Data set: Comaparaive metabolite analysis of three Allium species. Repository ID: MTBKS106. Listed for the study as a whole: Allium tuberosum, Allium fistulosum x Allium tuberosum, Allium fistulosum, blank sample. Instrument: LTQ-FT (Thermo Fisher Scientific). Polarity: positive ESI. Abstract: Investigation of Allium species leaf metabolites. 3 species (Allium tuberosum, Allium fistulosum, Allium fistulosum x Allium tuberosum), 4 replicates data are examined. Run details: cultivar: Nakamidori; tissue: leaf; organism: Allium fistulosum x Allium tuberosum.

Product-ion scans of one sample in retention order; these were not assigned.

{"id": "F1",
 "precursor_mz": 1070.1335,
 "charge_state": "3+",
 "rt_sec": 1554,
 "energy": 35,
 "mz_array": [1032.588, 1465.454, 1466.271, 1547.759, 1409.223, 1548.672, 1358.059, 1026.328, 1499.411, 1054.988, 1451.303, 1008.667, 1442.800, 1443.738, 999.754, 1456.447, 1022.809, 1500.337, 1218.706, 1027.375, 1452.223, 1408.487],
 "intensity_array": [100, 97, 46, 26, 24, 22, 19, 18, 18, 15, 14, 13, 12, 11, 11, 10, 10, 9, 9, 9, 8, 8]}

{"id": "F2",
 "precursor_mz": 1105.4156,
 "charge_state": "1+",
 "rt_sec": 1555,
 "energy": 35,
 "mz_array": [1073.261, 911.352, 943.184, 919.197, 757.215, 950.245, 982.263, 789.220, 910.655, 951.255, 721.148, 883.267, 739.349, 788.143, 820.261, 1055.276],
 "intensity_array": [100, 34, 24, 20, 19, 14, 12, 9, 9, 9, 6, 6, 5, 5, 3, 3]}

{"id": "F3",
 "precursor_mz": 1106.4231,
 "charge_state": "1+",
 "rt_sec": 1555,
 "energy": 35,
 "mz_array": [1074.263, 1073.246, 912.229, 944.319, 911.115, 758.288, 983.313, 951.220, 920.324, 757.307, 919.211, 952.241, 950.167, 789.225, 884.171, 740.280, 943.187, 790.203, 739.217, 722.272],
 "intensity_array": [100, 33, 33, 18, 16, 15, 12, 12, 11, 9, 7, 7, 6, 6, 5, 5, 5, 5, 4, 4]}

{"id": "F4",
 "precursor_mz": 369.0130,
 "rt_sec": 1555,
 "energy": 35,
 "mz_array": [154.975, 215.027, 137.000, 353.100, 112.955, 350.986, 197.081],
 "intensity_array": [100, 38, 15, 11, 8, 5, 3]}

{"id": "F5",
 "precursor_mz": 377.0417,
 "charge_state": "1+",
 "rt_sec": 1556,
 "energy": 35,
 "mz_array": [309.089, 308.027],
 "intensity_array": [100, 34]}

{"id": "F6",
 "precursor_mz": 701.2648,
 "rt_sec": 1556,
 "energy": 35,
 "mz_array": [682.828, 683.443, 534.157, 538.962, 684.653, 619.338, 518.135, 473.400, 576.355, 669.146, 384.993, 413.738, 490.153, 549.908, 537.694, 223.249, 625.462, 615.177, 457.150, 603.983, 534.978, 689.104],
 "intensity_array": [100, 69, 57, 51, 44, 33, 27, 24, 24, 24, 22, 22, 22, 20, 17, 16, 16, 15, 14, 14, 13, 13]}

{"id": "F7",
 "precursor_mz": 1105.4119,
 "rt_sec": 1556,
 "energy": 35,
 "mz_array": [1073.231, 911.170, 950.209, 757.192, 943.146, 919.270, 982.242, 789.318, 820.352, 893.303, 739.233, 951.184, 883.269, 788.187, 925.391, 721.308, 667.288, 753.276, 857.330],
 "intensity_array": [100, 37, 16, 15, 14, 13, 11, 8, 7, 6, 5, 4, 4, 4, 4, 4, 3, 3, 3]}

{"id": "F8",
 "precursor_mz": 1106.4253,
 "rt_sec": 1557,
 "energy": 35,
 "mz_array": [1074.206, 912.319, 951.281, 920.374, 911.497, 758.138, 789.241, 944.093, 983.482, 919.571, 757.309, 740.247, 926.293, 902.178, 668.359, 884.487, 753.383, 1073.166, 790.205, 894.482, 1056.344, 1089.817],
 "intensity_array": [100, 31, 15, 14, 14, 11, 10, 10, 7, 7, 6, 6, 6, 5, 4, 4, 4, 4, 4, 3, 3, 3]}

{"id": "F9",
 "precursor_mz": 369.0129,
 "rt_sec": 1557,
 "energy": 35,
 "mz_array": [155.018, 215.015, 352.961, 136.908, 350.822, 325.102, 113.065, 153.179, 197.054, 323.082],
 "intensity_array": [100, 42, 19, 11, 7, 4, 4, 4, 3, 3]}

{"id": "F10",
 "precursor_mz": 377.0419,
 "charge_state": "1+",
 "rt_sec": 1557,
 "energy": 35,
 "mz_array": [308.994, 307.978],
 "intensity_array": [100, 37]}

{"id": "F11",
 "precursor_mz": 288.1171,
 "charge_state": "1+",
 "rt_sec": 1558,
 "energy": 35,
 "mz_array": [270.126, 279.812, 246.877, 227.930, 274.126, 226.075, 197.937, 272.199, 256.018, 174.961, 176.795, 219.002, 273.288, 229.180, 244.065, 209.999, 246.027, 278.802, 260.024, 216.035, 86.090, 252.120],
 "intensity_array": [100, 42, 35, 31, 26, 23, 21, 20, 20, 19, 15, 14, 12, 11, 9, 8, 8, 8, 7, 7, 7, 7]}

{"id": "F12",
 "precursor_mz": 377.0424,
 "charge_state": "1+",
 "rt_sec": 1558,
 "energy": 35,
 "mz_array": [308.955, 307.919],
 "intensity_array": [100, 30]}

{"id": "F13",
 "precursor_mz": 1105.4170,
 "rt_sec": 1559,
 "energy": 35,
 "mz_array": [1073.311, 911.235, 943.186, 757.258, 950.219, 925.255, 893.250, 919.338, 721.133, 982.357, 981.668, 849.260, 951.156, 771.206, 667.675, 789.400, 1055.497, 666.388, 739.172, 668.497, 892.618, 895.548],
 "intensity_array": [100, 52, 19, 19, 17, 14, 13, 12, 11, 11, 11, 8, 7, 7, 7, 5, 5, 5, 4, 4, 4, 4]}

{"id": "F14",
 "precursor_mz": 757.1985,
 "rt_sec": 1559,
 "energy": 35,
 "mz_array": [560.005, 594.363, 739.186, 723.863, 556.757, 592.787, 703.154, 595.172, 508.108, 408.053, 738.187, 725.591, 616.209, 733.825, 428.202, 670.802, 379.997, 491.478, 509.520, 401.146, 617.434, 610.392],
 "intensity_array": [100, 88, 70, 60, 57, 55, 50, 42, 36, 34, 32, 30, 27, 27, 25, 24, 23, 23, 22, 22, 22, 20]}

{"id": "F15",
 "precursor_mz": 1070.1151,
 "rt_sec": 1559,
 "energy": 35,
 "mz_array": [1032.183, 1032.817, 1054.701, 1008.542, 1026.700, 999.341, 988.291, 1013.586, 1025.759, 994.150, 1035.568, 1036.689, 939.982, 1055.651, 962.777, 977.217, 1016.960, 968.133, 1022.468, 1000.194, 985.833, 1003.040],
 "intensity_array": [100, 39, 32, 16, 10, 10, 9, 9, 8, 7, 7, 7, 7, 7, 6, 6, 6, 6, 6, 6, 5, 5]}

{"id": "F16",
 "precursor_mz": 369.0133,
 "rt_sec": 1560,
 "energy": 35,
 "mz_array": [154.975, 214.987, 353.058, 177.196, 351.342, 137.100, 112.960, 327.278, 153.133, 325.288, 197.119, 323.089, 279.054, 354.055, 355.096],
 "intensity_array": [100, 79, 35, 15, 13, 12, 10, 7, 7, 6, 5, 4, 4, 3, 3]}

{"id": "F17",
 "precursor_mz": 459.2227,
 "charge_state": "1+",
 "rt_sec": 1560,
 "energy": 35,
 "mz_array": [443.955, 443.060, 413.023, 431.976, 385.399, 442.426, 427.204, 322.344, 441.307, 306.353, 430.984, 387.709, 386.801, 415.413, 369.172, 266.106, 440.446, 417.954, 249.116, 399.333, 451.200, 269.287],
 "intensity_array": [100, 63, 40, 26, 24, 24, 22, 22, 22, 20, 20, 19, 17, 16, 16, 14, 14, 12, 12, 11, 11, 10]}

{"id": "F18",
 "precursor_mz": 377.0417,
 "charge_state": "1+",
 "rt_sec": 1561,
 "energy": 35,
 "mz_array": [308.994, 308.027],
 "intensity_array": [100, 39]}

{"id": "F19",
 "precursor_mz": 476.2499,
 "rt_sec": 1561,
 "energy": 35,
 "mz_array": [440.984, 423.115, 440.315, 458.880, 405.225, 211.102, 379.159, 193.011, 432.007, 231.013],
 "intensity_array": [100, 34, 22, 20, 12, 10, 4, 4, 3, 3]}

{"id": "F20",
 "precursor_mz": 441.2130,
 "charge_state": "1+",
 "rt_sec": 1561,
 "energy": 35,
 "mz_array": [397.152, 422.985, 193.077, 395.129, 211.169, 355.233, 405.170, 413.067, 427.184, 231.051, 175.143, 342.386, 424.992, 213.141, 283.187, 337.090, 411.254, 426.036, 301.124],
 "intensity_array": [100, 37, 33, 17, 12, 10, 9, 8, 5, 5, 5, 4, 4, 4, 4, 4, 3, 3, 3]}

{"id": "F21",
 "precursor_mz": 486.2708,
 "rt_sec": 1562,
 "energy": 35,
 "mz_array": [350.122, 306.128],
 "intensity_array": [100, 16]}

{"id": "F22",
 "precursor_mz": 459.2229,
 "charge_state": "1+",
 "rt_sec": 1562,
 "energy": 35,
 "mz_array": [442.948, 436.745, 441.355, 427.312, 367.750, 415.386, 278.055, 329.716, 399.094, 431.079, 403.218, 382.297, 315.306, 418.971, 265.011, 298.240, 297.259, 277.336, 353.127, 442.113, 305.305, 433.161],
 "intensity_array": [100, 50, 38, 32, 28, 26, 24, 24, 21, 21, 19, 19, 17, 17, 16, 16, 15, 15, 15, 14, 12, 12]}

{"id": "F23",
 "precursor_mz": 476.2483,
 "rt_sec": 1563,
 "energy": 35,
 "mz_array": [441.064, 423.171, 440.397, 459.013, 405.120, 211.204, 458.310, 379.136],
 "intensity_array": [100, 32, 26, 13, 13, 8, 6, 5]}

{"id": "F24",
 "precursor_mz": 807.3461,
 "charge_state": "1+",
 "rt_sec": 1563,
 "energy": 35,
 "mz_array": [645.228, 613.217, 775.135, 492.213, 644.532, 774.495, 627.420, 523.372],
 "intensity_array": [100, 35, 31, 22, 13, 4, 3, 3]}

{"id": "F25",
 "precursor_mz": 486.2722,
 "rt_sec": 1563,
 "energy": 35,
 "mz_array": [350.084, 306.215],
 "intensity_array": [100, 15]}

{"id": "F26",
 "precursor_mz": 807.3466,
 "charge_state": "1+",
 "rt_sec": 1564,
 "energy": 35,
 "mz_array": [645.096, 613.149, 492.224, 775.133, 460.182],
 "intensity_array": [100, 30, 23, 21, 3]}

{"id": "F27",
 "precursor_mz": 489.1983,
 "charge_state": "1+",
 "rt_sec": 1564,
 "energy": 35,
 "mz_array": [241.123, 223.225, 359.154, 177.201, 360.177, 352.245],
 "intensity_array": [100, 40, 15, 4, 4, 3]}

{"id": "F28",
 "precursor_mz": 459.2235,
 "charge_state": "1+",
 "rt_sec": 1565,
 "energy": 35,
 "mz_array": [441.063, 442.466, 443.235, 444.075, 447.351, 431.366, 413.186, 415.419, 449.486, 414.322, 430.230, 335.172, 166.833, 401.222, 217.112, 373.410, 387.005, 412.073, 432.160, 397.226, 318.259, 418.908],
 "intensity_array": [100, 71, 62, 61, 40, 37, 33, 33, 23, 23, 14, 14, 14, 13, 13, 12, 12, 11, 11, 11, 10, 10]}

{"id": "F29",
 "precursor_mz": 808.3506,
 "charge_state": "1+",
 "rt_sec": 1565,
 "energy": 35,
 "mz_array": [645.040, 646.154, 613.104, 492.178, 775.172, 776.228, 614.245, 493.250],
 "intensity_array": [100, 34, 26, 21, 20, 10, 7, 7]}

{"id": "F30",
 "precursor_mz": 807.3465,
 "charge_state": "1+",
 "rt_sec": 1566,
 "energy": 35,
 "mz_array": [645.049, 613.050, 492.154, 775.255],
 "intensity_array": [100, 28, 25, 17]}

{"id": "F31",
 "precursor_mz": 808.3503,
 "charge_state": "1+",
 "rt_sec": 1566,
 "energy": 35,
 "mz_array": [645.093, 613.160, 492.136, 775.124, 646.197],
 "intensity_array": [100, 25, 21, 21, 5]}

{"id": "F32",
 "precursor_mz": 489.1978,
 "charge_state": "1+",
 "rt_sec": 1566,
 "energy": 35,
 "mz_array": [241.189, 223.147, 177.189, 470.954, 205.092],
 "intensity_array": [100, 47, 5, 3, 3]}

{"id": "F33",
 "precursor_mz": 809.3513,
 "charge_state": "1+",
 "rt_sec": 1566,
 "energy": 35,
 "mz_array": [647.219, 646.186, 615.231, 645.241, 614.187, 777.223, 493.128, 776.441, 494.247, 492.161, 613.158, 780.548, 759.304],
 "intensity_array": [100, 74, 35, 34, 27, 23, 21, 18, 18, 9, 9, 4, 3]}

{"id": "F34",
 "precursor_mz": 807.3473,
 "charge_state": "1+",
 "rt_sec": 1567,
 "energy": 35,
 "mz_array": [645.100, 613.185, 492.128, 775.086],
 "intensity_array": [100, 27, 24, 19]}

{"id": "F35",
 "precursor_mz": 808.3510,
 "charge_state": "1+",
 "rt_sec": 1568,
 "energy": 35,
 "mz_array": [645.067, 613.082, 492.202, 775.191, 646.083, 614.184],
 "intensity_array": [100, 24, 20, 18, 12, 4]}

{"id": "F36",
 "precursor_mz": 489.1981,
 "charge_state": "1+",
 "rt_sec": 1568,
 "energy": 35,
 "mz_array": [241.114, 223.091, 177.155],
 "intensity_array": [100, 51, 6]}

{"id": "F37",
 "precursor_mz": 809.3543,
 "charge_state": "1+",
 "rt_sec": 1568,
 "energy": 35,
 "mz_array": [647.138, 646.310, 615.194, 777.308, 645.220, 494.296, 493.241, 614.120, 492.235, 776.621, 613.050],
 "intensity_array": [100, 51, 29, 22, 21, 21, 18, 13, 8, 7, 6]}

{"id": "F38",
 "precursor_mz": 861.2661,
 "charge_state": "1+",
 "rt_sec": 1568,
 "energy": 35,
 "mz_array": [829.159, 828.340, 699.168, 667.140, 698.235, 546.142, 785.225],
 "intensity_array": [100, 20, 19, 10, 4, 3, 3]}

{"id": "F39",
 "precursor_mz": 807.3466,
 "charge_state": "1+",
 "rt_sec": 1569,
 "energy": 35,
 "mz_array": [645.052, 613.105, 492.245, 775.087, 460.231],
 "intensity_array": [100, 29, 24, 17, 3]}

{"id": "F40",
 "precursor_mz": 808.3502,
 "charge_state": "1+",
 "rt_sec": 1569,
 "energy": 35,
 "mz_array": [645.078, 613.125, 492.181, 775.085, 646.099],
 "intensity_array": [100, 25, 19, 18, 11]}

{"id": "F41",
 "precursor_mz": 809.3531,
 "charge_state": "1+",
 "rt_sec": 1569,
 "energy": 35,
 "mz_array": [647.076, 646.091, 777.049, 615.255, 494.217, 645.048, 493.246, 492.214, 614.203, 613.145],
 "intensity_array": [100, 41, 30, 28, 16, 13, 12, 10, 9, 6]}

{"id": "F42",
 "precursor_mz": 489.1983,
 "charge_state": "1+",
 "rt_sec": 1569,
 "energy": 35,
 "mz_array": [241.111, 223.146, 177.099],
 "intensity_array": [100, 51, 4]}

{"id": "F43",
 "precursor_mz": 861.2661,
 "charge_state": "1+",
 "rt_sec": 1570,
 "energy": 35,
 "mz_array": [829.148, 828.289, 699.150, 667.177, 546.200, 698.056],
 "intensity_array": [100, 31, 27, 11, 5, 4]}

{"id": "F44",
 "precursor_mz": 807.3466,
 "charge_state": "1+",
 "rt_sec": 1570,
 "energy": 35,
 "mz_array": [645.098, 613.136, 492.146, 775.058],
 "intensity_array": [100, 25, 22, 15]}

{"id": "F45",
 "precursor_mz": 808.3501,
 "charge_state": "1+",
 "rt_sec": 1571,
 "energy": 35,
 "mz_array": [645.104, 613.113, 492.157, 775.186, 646.144],
 "intensity_array": [100, 24, 21, 19, 7]}

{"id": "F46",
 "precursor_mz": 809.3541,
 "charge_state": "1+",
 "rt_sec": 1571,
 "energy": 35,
 "mz_array": [647.114, 646.247, 777.111, 615.105, 493.154, 645.061, 494.257, 614.156, 492.154, 613.089, 759.231],
 "intensity_array": [100, 53, 32, 31, 18, 16, 13, 11, 10, 7, 4]}

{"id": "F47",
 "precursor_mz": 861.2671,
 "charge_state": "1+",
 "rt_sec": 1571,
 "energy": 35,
 "mz_array": [829.142, 828.284, 699.145, 667.115, 698.298, 546.238, 785.090],
 "intensity_array": [100, 27, 23, 12, 6, 6, 3]}

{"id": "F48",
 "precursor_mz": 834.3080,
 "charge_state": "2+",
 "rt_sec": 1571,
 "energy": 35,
 "mz_array": [806.919, 861.212, 802.516, 817.965, 645.109, 752.386, 696.068, 801.679, 666.415, 860.066, 793.598, 667.211, 681.673, 816.328, 1196.475, 1197.347, 670.830, 613.051, 775.149, 794.480, 808.214, 1253.572],
 "intensity_array": [100, 63, 55, 44, 39, 35, 23, 17, 15, 14, 11, 11, 10, 9, 9, 8, 7, 7, 6, 6, 6, 6]}

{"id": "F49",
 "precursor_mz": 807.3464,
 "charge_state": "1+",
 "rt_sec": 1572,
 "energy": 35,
 "mz_array": [645.074, 613.104, 492.135, 775.191],
 "intensity_array": [100, 27, 25, 19]}

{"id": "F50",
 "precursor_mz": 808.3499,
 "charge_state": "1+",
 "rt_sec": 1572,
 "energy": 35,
 "mz_array": [645.072, 613.119, 492.182, 775.174, 646.218, 614.192],
 "intensity_array": [100, 24, 20, 20, 7, 3]}

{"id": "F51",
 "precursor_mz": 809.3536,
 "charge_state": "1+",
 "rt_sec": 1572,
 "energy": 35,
 "mz_array": [647.153, 646.269, 615.112, 777.282, 494.286, 645.237, 493.208, 614.131, 492.143, 613.085, 776.492],
 "intensity_array": [100, 48, 31, 27, 22, 21, 14, 11, 9, 5, 4]}

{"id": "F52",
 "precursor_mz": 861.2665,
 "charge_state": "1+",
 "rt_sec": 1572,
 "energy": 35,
 "mz_array": [829.196, 699.169, 828.258, 667.137, 698.070, 546.117],
 "intensity_array": [100, 28, 17, 11, 5, 5]}

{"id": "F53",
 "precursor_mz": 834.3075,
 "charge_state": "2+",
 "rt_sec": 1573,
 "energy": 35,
 "mz_array": [807.040, 861.084, 808.055, 645.032, 862.142, 802.439, 818.419, 646.151, 667.214, 668.254, 696.066, 737.339, 666.571, 752.411, 739.302, 1196.696, 753.075, 613.108, 801.176, 793.781, 738.578, 641.355],
 "intensity_array": [100, 66, 43, 42, 33, 24, 20, 13, 11, 10, 9, 8, 7, 6, 6, 5, 5, 5, 4, 4, 3, 3]}

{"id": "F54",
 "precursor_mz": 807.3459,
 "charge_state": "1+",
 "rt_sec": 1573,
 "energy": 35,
 "mz_array": [645.071, 613.119, 492.224, 775.168],
 "intensity_array": [100, 27, 23, 17]}

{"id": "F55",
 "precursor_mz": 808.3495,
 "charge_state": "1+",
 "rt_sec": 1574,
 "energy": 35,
 "mz_array": [645.065, 613.101, 775.152, 492.158, 646.173, 776.268, 614.133, 493.155],
 "intensity_array": [100, 24, 23, 21, 19, 7, 5, 4]}

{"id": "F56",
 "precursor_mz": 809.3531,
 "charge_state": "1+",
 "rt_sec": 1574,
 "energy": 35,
 "mz_array": [647.146, 646.247, 615.267, 777.230, 494.160, 493.153, 645.160, 614.326, 776.591, 492.152, 613.124],
 "intensity_array": [100, 40, 23, 20, 16, 13, 13, 12, 8, 7, 5]}

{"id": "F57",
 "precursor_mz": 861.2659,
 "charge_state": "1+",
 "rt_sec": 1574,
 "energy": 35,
 "mz_array": [829.070, 699.060, 667.179, 546.041],
 "intensity_array": [100, 40, 11, 7]}

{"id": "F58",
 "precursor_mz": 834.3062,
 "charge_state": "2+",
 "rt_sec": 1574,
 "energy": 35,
 "mz_array": [807.128, 861.123, 645.060, 802.263, 817.529, 818.299, 806.422, 860.121, 695.897, 793.679, 667.201, 802.971, 752.500, 1196.603, 859.287, 736.984, 808.296, 681.908, 492.167, 672.350, 800.567, 1197.567],
 "intensity_array": [100, 51, 47, 25, 19, 16, 15, 15, 13, 13, 11, 11, 10, 9, 9, 8, 8, 5, 5, 5, 4, 4]}

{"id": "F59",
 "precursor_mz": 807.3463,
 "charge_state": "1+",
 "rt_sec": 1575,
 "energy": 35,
 "mz_array": [645.140, 613.130, 492.160, 775.151],
 "intensity_array": [100, 26, 24, 21]}

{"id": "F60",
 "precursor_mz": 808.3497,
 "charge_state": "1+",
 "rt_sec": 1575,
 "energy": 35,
 "mz_array": [645.096, 613.123, 775.172, 492.150, 646.222, 776.347],
 "intensity_array": [100, 25, 25, 18, 6, 4]}

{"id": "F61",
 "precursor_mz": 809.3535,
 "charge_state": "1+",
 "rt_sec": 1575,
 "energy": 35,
 "mz_array": [647.104, 646.094, 777.268, 776.141, 614.134, 615.208, 645.078, 493.207, 494.202, 492.047, 613.162, 686.217, 685.269],
 "intensity_array": [100, 79, 35, 30, 26, 23, 23, 17, 13, 12, 9, 4, 4]}

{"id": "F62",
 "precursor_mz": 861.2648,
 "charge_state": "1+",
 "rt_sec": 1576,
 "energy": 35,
 "mz_array": [829.101, 699.141, 828.071, 667.155, 698.109, 546.162, 738.286],
 "intensity_array": [100, 50, 20, 14, 9, 7, 6]}

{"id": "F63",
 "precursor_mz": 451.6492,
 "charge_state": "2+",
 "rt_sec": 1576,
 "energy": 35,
 "mz_array": [424.118, 437.139, 434.297, 405.085, 436.148, 421.209, 397.100, 422.577, 377.858, 370.278, 395.103, 395.951, 425.169, 393.246, 442.492, 409.411, 435.197, 317.461, 231.186, 407.845, 288.978, 589.992],
 "intensity_array": [100, 64, 64, 48, 47, 43, 31, 30, 28, 28, 26, 25, 23, 23, 22, 21, 20, 19, 19, 18, 18, 18]}
